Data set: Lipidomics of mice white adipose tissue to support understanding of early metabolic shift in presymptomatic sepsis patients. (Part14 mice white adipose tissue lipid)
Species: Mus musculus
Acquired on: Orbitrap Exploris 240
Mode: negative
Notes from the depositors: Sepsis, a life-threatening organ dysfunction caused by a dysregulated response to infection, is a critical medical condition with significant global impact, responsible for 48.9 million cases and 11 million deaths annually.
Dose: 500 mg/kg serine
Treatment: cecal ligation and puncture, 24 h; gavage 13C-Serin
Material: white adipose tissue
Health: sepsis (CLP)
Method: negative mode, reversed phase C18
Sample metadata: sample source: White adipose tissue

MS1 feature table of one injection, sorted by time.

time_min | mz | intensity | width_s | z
0.79 | 371.958 | 7.9e5 | 4 | 1
0.79 | 451.969 | 4.8e5 | 3 | -
0.79 | 377.946 | 4.7e5 | 4 | -
0.79 | 328.956 | 4.5e5 | 4 | -
0.79 | 396.959 | 4.2e5 | 4 | -
0.79 | 327.034 | 3.5e5 | 5 | -
0.79 | 329.030 | 2.5e5 | 6 | -
0.79 | 371.041 | 2.4e5 | 3 | -
0.79 | 330.953 | 1.9e5 | 7 | -
0.79 | 451.949 | 1.5e5 | 3 | -
0.79 | 439.922 | 1.4e5 | 3 | -
0.79 | 294.885 | 1.4e5 | 14 | -
0.80 | 293.087 | 6.8e5 | 5 | -
0.80 | 371.065 | 5.8e5 | 5 | 1
0.80 | 367.918 | 4.8e5 | 6 | -
0.80 | 417.962 | 2.6e5 | 5 | 1
0.80 | 361.929 | 2.1e5 | 5 | -
0.80 | 239.129 | 1.8e5 | 3 | -
0.80 | 353.090 | 1.4e5 | 3 | -
0.81 | 549.090 | 7.6e5 | 3 | 1
0.81 | 230.766 | 1.4e5 | 14 | -
0.82 | 451.016 | 6.6e5 | 3 | -
0.82 | 818.110 | 6.4e5 | 2 | 1
0.82 | 401.992 | 6.1e5 | 4 | 1
0.82 | 285.065 | 5.0e5 | 3 | -
0.82 | 417.046 | 4.2e5 | 3 | -
0.82 | 612.024 | 3.5e5 | 3 | 1
0.82 | 399.036 | 3.3e5 | 7 | -
0.82 | 622.052 | 3.2e5 | 3 | -
0.82 | 283.067 | 3.2e5 | 3 | -
0.82 | 459.912 | 3.0e5 | 4 | -
0.82 | 461.909 | 2.8e5 | 3 | -
0.82 | 367.987 | 1.8e5 | 3 | -
0.82 | 596.053 | 1.6e5 | 3 | -
0.82 | 493.063 | 1.4e5 | 3 | -
0.82 | 674.031 | 1.4e5 | 3 | -
0.82 | 511.988 | 1.4e5 | 3 | -
0.83 | 401.898 | 9.2e5 | 4 | 1
0.83 | 603.991 | 8.4e5 | 3 | 1
0.83 | 399.901 | 7.7e5 | 5 | 1
